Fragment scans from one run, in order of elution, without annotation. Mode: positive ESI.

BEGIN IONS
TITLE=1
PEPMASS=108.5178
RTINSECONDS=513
55.0421 8
57.9343 18
68.9941 6
72.9381 13
74.0168 5
77.9995 12
82.0661 5
86.0058 14
87.0041 100
88.0087 12
89.9515 10
90.9477 27
93.9559 8
95.0116 14
96.0096 19
97.0095 40
98.0134 5
99.9476 7
106.9650 6
END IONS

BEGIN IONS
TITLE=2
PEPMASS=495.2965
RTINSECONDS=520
85.0293 80
93.0707 62
95.0852 39
97.0279 67
105.0695 39
107.0865 74
119.0866 60
121.1020 38
131.0851 35
133.1016 39
149.1318 35
159.1164 41
161.1314 55
162.1129 53
200.1443 46
219.0953 36
236.1523 100
238.1689 33
333.2440 70
333.2684 55
334.2467 32
495.3004 71
END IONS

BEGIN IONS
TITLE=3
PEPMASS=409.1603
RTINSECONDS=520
105.0691 4
106.0716 3
109.0297 4
120.0477 7
132.1052 5
135.0797 4
159.9686 4
177.0685 3
203.1406 4
206.9008 4
224.1518 6
229.1654 6
253.2038 5
256.7211 5
276.8823 4
310.8736 5
350.2155 3
359.2537 3
366.1672 5
382.2482 5
407.1946 3
409.1589 100
END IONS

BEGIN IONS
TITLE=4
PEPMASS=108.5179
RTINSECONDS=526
55.9363 33
57.9344 14
67.0552 13
70.9418 10
72.9359 9
77.9970 19
81.0685 12
85.9882 12
87.0045 94
90.9480 56
96.0095 100
97.0097 51
97.0281 10
99.0110 16
99.9478 40
106.0156 30
106.9406 9
END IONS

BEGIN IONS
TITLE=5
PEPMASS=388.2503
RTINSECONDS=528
105.0701 49
107.0843 39
108.0808 73
143.0842 76
157.1001 57
159.1057 38
171.1158 72
172.1137 100
183.1252 40
186.1286 40
197.1383 55
200.1538 55
204.1361 40
209.1315 45
215.1401 51
218.1506 38
228.1749 55
249.1635 39
293.2245 39
296.2090 55
310.2177 40
370.2469 46
END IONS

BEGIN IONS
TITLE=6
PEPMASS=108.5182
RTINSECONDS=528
55.9342 13
57.9342 26
67.9347 10
86.9660 13
87.0037 100
89.9394 14
90.9480 16
91.0527 8
92.9430 18
95.0112 17
96.0093 56
97.0092 43
97.0296 11
99.9495 17
100.9497 8
102.9243 8
105.0037 9
106.0137 23
106.9618 11
END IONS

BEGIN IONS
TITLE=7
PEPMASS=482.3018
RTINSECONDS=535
174.0563 15
176.0706 14
191.1792 15
229.0995 59
257.0690 30
366.2413 15
367.2463 15
383.2795 26
395.2704 20
404.2707 23
420.2569 13
421.2853 57
422.2877 17
424.3146 14
447.2845 25
448.2536 38
464.2955 100
465.2946 54
465.5315 14
466.2719 15
466.2984 15
480.2577 14
END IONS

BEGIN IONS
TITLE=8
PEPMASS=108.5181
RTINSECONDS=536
50.0155 5
56.9625 4
57.9353 28
72.9369 22
72.9418 19
74.9975 5
84.0153 5
84.9516 11
86.0042 7
86.9158 15
87.0040 100
89.9491 4
90.9481 41
93.1245 8
95.0137 4
96.0098 18
97.0105 36
99.9490 20
106.0156 23
106.9616 6
END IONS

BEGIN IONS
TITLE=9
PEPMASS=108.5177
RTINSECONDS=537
55.0032 5
55.9337 11
57.9341 16
72.9375 23
86.0061 20
87.0043 100
87.0877 5
90.9488 28
96.0099 35
96.9367 5
97.0084 29
98.0547 8
98.9367 6
99.9481 13
106.0142 20
END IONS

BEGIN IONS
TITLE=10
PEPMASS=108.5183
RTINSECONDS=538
55.9334 12
56.9651 17
57.9337 12
72.9373 46
75.9951 8
82.9736 17
87.0043 100
88.9497 11
89.9386 7
90.9480 64
94.0415 7
96.0099 33
97.0096 75
98.0130 7
99.9482 17
106.0148 29
END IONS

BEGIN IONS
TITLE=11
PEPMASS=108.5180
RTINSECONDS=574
55.9351 20
56.0497 15
56.9645 13
72.9367 10
73.9390 20
74.9984 12
80.8720 8
81.9348 6
86.0073 8
87.0046 100
87.8925 10
88.0027 19
88.0249 23
88.9522 6
90.9463 30
96.0093 67
97.0094 91
99.0154 7
99.9483 7
106.0152 23
106.9624 10
END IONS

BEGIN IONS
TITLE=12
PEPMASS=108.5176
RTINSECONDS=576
55.9345 10
57.9358 20
67.0189 8
72.9362 19
80.0611 9
85.9915 8
86.0065 24
87.0041 100
88.0028 10
89.0016 9
90.9479 40
93.9547 7
96.0090 46
97.0104 72
99.9475 31
102.9601 10
106.0130 12
END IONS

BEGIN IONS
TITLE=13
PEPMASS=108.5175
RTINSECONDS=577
57.9263 11
68.9964 32
72.9333 14
77.0364 14
87.0044 100
90.9482 38
91.0566 26
93.9558 14
96.0086 84
97.0092 59
98.0168 22
98.9612 12
99.9495 18
101.9498 12
105.9341 11
106.0144 15
END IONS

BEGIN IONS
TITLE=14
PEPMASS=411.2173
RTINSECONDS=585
80.9569 6
83.0881 6
95.0857 6
109.0984 6
121.0252 6
159.0795 6
171.0320 5
176.0507 4
203.0479 6
217.0673 5
219.0271 5
220.0368 63
221.0435 81
222.0458 11
222.0513 10
233.0431 9
242.0899 6
247.0573 4
273.0844 9
341.1498 5
392.2236 4
411.2200 100
END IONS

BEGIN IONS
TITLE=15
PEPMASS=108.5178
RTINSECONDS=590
55.0321 18
56.9707 8
57.9365 10
78.9992 12
87.0037 100
88.0019 9
90.9468 59
94.0110 10
94.0378 10
96.0097 41
97.0085 46
99.9484 13
102.9541 23
106.0168 68
END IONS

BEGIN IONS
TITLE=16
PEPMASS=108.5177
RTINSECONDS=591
54.0338 9
56.9651 10
57.9343 33
65.9445 13
66.0465 7
72.9359 25
74.9972 8
86.0095 17
87.0034 64
88.9519 7
90.9464 10
91.9513 7
92.9489 7
93.0570 14
95.0111 7
96.0091 46
97.0098 100
97.9555 22
99.9494 8
106.0192 24
END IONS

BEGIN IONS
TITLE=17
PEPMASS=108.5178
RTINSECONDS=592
55.9342 25
56.9631 13
68.9940 11
72.9370 18
81.9363 14
87.0044 100
88.0053 46
89.9386 23
90.9468 55
90.9523 36
93.9554 21
95.0122 13
96.0095 95
97.0072 16
97.0139 33
99.9488 40
102.9562 37
104.9859 15
106.0142 76
106.9677 47
END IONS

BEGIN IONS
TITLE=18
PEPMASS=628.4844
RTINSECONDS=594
109.1002 6
162.1138 3
200.1306 7
223.1072 3
229.1672 4
261.1845 6
277.0784 4
311.2727 6
327.1324 4
341.2059 5
343.0806 3
400.2698 3
400.2908 6
418.2668 3
418.2889 6
436.2204 3
446.3578 6
447.3496 3
467.2457 3
469.2433 3
609.2863 7
628.4760 100
END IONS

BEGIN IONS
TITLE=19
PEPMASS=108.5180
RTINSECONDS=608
54.9364 6
55.0424 7
55.9336 20
57.9366 13
67.0537 6
67.9519 7
72.9370 14
81.9395 6
82.0633 6
86.0079 19
87.0039 62
87.8826 6
90.9488 20
91.9477 6
94.0596 6
96.0096 54
97.0099 100
97.9517 13
101.9518 7
105.9356 7
106.0163 60
END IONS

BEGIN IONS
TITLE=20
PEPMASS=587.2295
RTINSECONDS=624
173.0045 3
455.2351 4
483.2031 4
483.2243 9
483.2477 4
484.2282 7
484.2469 4
485.2309 4
500.2089 4
500.2320 4
511.2220 11
512.2175 6
527.2227 10
528.2382 6
529.2332 4
543.2223 5
543.2373 9
544.2368 6
545.2582 7
545.2834 4
568.2737 4
587.2358 100
END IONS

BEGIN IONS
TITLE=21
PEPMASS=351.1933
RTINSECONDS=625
109.1006 2
119.0884 2
123.0449 1
149.1315 1
159.0050 50
159.1193 1
160.0088 4
161.0197 8
162.0223 1
175.1463 1
177.0134 3
191.1781 4
227.0766 2
241.2502 1
269.0751 1
295.1677 1
295.2165 1
328.9579 1
333.1801 1
335.1080 1
335.2891 1
351.1936 100
END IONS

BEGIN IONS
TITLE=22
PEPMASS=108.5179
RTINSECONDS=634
55.9348 10
57.9336 11
72.9383 15
86.0055 8
87.0038 100
90.9480 28
92.9468 7
94.0734 6
96.0111 35
97.0092 61
97.9993 7
99.9484 16
100.0518 6
102.9545 11
106.0140 35
106.9599 7
END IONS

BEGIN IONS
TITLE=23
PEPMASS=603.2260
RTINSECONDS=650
483.2281 6
485.2424 6
498.2050 39
499.2107 42
500.2284 34
501.2315 23
502.2436 6
518.2642 5
520.2227 8
526.1974 8
527.2135 45
528.2165 24
528.2414 9
529.1834 9
529.2241 35
530.2221 6
531.2113 6
543.2078 7
544.2195 6
545.2213 11
546.2338 6
603.2285 100
END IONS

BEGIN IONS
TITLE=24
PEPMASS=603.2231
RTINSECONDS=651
483.2168 7
484.2331 7
498.2052 37
499.2155 37
500.2235 27
501.2230 21
502.2417 8
520.2289 10
526.1948 6
527.2111 37
528.2106 15
528.2273 19
529.1781 7
529.2283 32
530.2297 7
531.2041 6
543.2038 6
544.2166 6
545.2128 6
545.2229 6
546.2249 5
603.2249 100
END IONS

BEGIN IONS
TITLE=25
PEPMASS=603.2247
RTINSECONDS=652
483.2231 6
498.2079 30
499.2089 38
499.2214 40
500.2248 34
501.2268 17
501.2487 9
502.2503 6
520.2121 6
526.2119 9
527.2116 36
528.2125 21
528.2475 7
529.2208 20
529.2379 23
543.2052 6
544.2089 7
544.2218 6
545.2145 6
545.2331 8
546.2491 5
603.2224 100
END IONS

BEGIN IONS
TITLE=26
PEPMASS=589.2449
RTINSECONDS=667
457.2384 1
483.2359 3
484.2227 2
485.2220 3
485.2375 3
486.2527 2
502.2349 1
511.2167 2
513.2297 5
514.2356 2
527.2072 1
529.2208 6
530.2227 2
530.2481 2
543.2454 2
543.2610 2
545.2527 7
545.2689 7
546.2590 2
546.2734 2
587.2316 12
589.2455 100
END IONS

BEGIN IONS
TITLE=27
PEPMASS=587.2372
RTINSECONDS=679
124.0819 11
390.6953 12
394.3592 11
456.2296 15
482.2035 14
483.2259 29
483.2421 18
484.2283 13
501.2187 13
511.1991 12
512.2558 16
513.2247 19
527.2079 30
527.2285 14
527.2450 11
528.4824 10
529.2542 10
543.2291 15
543.2717 11
543.2974 11
544.2371 13
587.2391 100
END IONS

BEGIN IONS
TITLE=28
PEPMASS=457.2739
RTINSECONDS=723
95.0865 2
107.0851 2
109.1018 4
119.0900 2
120.0590 2
146.1015 4
146.1225 2
153.1258 3
161.1308 2
163.1175 2
172.1422 2
202.1312 2
259.2518 3
265.2674 4
272.2527 4
285.1611 3
298.1596 2
332.1360 2
348.2702 3
396.0931 2
440.4204 2
457.2769 100
END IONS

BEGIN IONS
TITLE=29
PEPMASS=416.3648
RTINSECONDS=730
95.0855 3
107.0497 1
121.0636 1
122.0732 2
123.0803 3
135.0809 2
149.1023 2
150.0545 1
150.0685 7
151.0748 100
152.0779 9
161.0973 2
165.0888 2
173.0995 2
177.0915 14
178.0968 2
191.1066 14
192.1102 3
205.1251 8
219.1349 2
219.1450 1
416.3669 21
END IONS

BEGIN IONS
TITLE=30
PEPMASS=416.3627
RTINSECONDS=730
71.0852 1
95.0858 2
107.0484 1
111.0443 1
122.0707 2
123.0815 3
135.0796 3
138.0648 1
145.1006 1
150.0676 8
151.0751 100
152.0800 8
165.0906 3
177.0916 14
178.0939 2
189.1261 1
191.1061 15
192.1114 2
205.1239 6
206.1222 2
219.1400 1
416.3656 20
END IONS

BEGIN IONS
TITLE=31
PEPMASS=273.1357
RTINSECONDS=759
102.0539 8
106.0681 15
107.0327 8
107.0746 7
107.0842 6
128.0598 13
154.0637 8
166.0649 6
167.0727 65
168.0771 9
173.1308 8
180.0811 100
181.0857 40
182.0933 9
197.1050 8
214.1201 11
256.1294 10
257.1169 13
271.1221 8
271.1363 12
271.1921 7
273.1365 45
END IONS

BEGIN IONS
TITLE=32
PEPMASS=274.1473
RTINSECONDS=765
82.0173 7
106.0671 4
117.0548 5
125.0979 6
130.0669 6
166.0813 4
167.0732 26
168.0845 22
169.0887 47
170.0900 8
180.0804 27
181.0771 7
181.0879 8
182.0927 14
183.0783 5
183.0944 23
184.0912 6
197.1128 9
198.1164 5
214.1181 6
272.2653 8
274.1478 100
END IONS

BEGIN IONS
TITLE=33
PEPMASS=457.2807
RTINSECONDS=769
45.0339 10
45.0620 1
57.0620 2
90.0631 4
133.0845 2
185.1118 2
248.0828 1
261.1299 1
313.1580 2
333.2371 1
448.4562 1
457.2775 100
END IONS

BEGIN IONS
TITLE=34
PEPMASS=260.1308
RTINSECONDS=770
51.0101 12
123.1187 4
124.1188 4
129.0695 4
130.0664 6
130.0900 5
131.0960 5
143.0740 4
154.0634 7
156.0102 4
166.0645 8
167.0728 32
168.0772 10
181.0774 10
183.0923 56
184.0907 17
187.1128 5
213.1794 7
258.1183 4
258.1848 7
258.2781 5
260.1315 100
END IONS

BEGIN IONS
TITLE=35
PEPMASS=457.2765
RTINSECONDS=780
117.0652 2
238.0809 6
251.9415 1
274.1255 2
313.1602 7
441.1557 2
455.1917 2
457.2784 100
END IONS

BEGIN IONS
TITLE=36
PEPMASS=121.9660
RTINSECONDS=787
51.0213 69
62.9300 66
74.0797 28
77.0077 28
79.0552 41
80.0471 31
81.0344 100
94.0634 44
94.0696 72
95.0459 47
95.0572 34
95.0702 28
96.0415 31
98.9471 44
100.9483 66
105.0668 81
106.0657 38
107.0707 38
108.0587 41
108.9467 28
121.9656 34
END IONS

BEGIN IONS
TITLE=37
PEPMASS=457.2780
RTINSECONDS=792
55.0657 2
255.1548 2
290.2980 2
313.1647 2
369.2403 2
370.4026 8
457.2816 100
END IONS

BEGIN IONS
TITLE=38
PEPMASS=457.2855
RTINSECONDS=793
89.0595 2
145.1212 2
314.1654 3
317.1830 5
369.2104 3
415.9937 11
455.0897 2
455.2805 3
455.4179 2
457.2809 100
END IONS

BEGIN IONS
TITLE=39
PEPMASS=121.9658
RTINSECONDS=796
62.9284 31
64.9279 40
67.0559 54
77.0380 37
79.0566 43
81.0680 46
81.9346 49
90.0458 29
91.0517 43
102.0315 26
103.0593 40
105.0698 34
108.0567 100
109.9583 37
END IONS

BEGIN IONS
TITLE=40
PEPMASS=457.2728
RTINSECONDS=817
114.1166 100
430.0681 89
434.2389 89
END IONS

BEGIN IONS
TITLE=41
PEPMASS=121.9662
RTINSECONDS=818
51.0275 32
62.9278 39
67.0539 39
77.0392 77
79.0534 45
81.0722 29
89.0335 29
91.0529 100
92.0495 48
93.0718 71
94.0689 35
95.0924 32
98.9503 39
104.0615 68
105.0689 39
121.9642 65
END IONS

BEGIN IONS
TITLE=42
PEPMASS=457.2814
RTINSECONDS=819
55.9992 3
182.2059 4
202.8984 3
208.2576 3
313.1634 3
376.7044 3
457.2768 100
457.2831 98
END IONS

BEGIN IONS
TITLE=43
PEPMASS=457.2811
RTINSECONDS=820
132.9262 3
244.1752 4
313.1621 2
314.1684 2
378.8754 2
448.0723 3
457.2754 100
END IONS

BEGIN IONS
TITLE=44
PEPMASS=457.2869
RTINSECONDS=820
133.1099 100
249.7907 100
287.8212 100
313.1675 100
324.1552 100
396.7042 89
411.8961 89
413.2992 89
435.0866 89
END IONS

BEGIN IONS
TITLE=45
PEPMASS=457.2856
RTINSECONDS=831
83.1168 2
215.0555 5
227.8291 2
290.1004 4
365.1796 7
396.9731 2
407.6758 2
457.2829 100
END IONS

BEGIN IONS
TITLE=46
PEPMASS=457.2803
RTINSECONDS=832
145.1184 4
281.2168 6
312.2763 3
313.1674 8
381.2360 8
443.7611 4
454.2828 8
457.2808 100
END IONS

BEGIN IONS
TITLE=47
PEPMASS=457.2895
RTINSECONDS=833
137.0499 93
220.7876 64
237.8163 100
END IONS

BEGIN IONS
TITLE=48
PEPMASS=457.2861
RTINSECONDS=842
242.0656 39
313.1533 100
369.2161 39
END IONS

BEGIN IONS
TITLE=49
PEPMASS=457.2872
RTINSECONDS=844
157.0736 27
251.1622 20
278.1008 60
311.1497 24
312.7701 100
312.7899 53
313.1617 29
369.2191 29
418.2529 36
431.8410 20
END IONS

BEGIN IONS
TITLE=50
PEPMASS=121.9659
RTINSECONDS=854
55.0178 34
62.9299 35
64.9261 29
66.9425 15
79.0504 15
93.0432 16
93.0701 19
98.9516 50
105.0466 27
105.0694 34
106.0626 15
107.0495 19
108.0569 34
109.0673 18
121.9660 100
END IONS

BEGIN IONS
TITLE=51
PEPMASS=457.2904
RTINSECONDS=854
89.0625 63
95.0848 47
139.1484 47
251.1221 89
253.3165 68
313.1611 100
352.7999 47
412.9835 100
END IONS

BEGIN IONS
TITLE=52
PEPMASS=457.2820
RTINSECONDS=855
167.1048 4
280.1146 9
299.8847 2
307.1459 3
313.1412 2
313.1758 3
315.3593 2
457.2782 100
END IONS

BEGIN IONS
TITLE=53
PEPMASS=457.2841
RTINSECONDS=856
238.2077 40
311.0471 18
313.1646 60
313.1847 100
415.2456 28
END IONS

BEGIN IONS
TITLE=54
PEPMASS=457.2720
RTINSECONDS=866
145.1204 100
179.7948 38
286.0103 50
313.1619 38
324.9358 38
338.1918 38
368.1496 67
END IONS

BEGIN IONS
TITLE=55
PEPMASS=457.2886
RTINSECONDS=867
97.0125 50
149.0863 38
219.8136 38
251.2542 38
283.9538 38
289.0650 46
313.1630 100
313.1786 38
402.0939 88
443.2619 33
END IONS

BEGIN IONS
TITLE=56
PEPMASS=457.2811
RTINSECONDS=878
102.0639 3
313.1607 4
393.1788 3
457.2753 100
457.2874 75
END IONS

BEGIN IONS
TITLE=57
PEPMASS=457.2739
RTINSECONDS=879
85.0283 3
89.0588 5
125.9030 3
185.1139 3
294.6797 3
299.2082 3
343.6614 3
365.2495 3
457.2796 100
END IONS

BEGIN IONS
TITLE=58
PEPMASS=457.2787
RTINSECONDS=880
172.9423 3
179.0000 3
306.3376 3
313.1614 6
368.1851 3
439.0743 3
455.2672 3
457.2743 100
457.2829 98
END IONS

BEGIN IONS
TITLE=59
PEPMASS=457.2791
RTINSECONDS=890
46.0298 2
326.8434 4
344.6705 2
457.2787 100
END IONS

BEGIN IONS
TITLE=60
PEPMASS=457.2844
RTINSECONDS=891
211.9805 2
263.8094 2
284.1840 2
399.2046 3
401.2355 8
416.2959 5
457.2802 100
END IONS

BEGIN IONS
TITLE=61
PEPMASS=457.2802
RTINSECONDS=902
159.1165 3
220.9812 2
314.1586 2
384.8914 4
432.1087 3
447.1546 11
455.1837 7
455.2196 4
457.2769 100
END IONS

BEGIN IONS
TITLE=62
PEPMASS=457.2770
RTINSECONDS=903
261.1365 8
301.9684 11
314.1737 8
333.8536 3
414.3427 7
455.7402 9
457.2738 100
END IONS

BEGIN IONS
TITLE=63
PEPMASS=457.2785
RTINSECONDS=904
153.0746 18
173.0972 3
313.1610 5
457.2807 100
END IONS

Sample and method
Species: Dictyotales
MS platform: UHPLC-ESI-MS qTof
Preparation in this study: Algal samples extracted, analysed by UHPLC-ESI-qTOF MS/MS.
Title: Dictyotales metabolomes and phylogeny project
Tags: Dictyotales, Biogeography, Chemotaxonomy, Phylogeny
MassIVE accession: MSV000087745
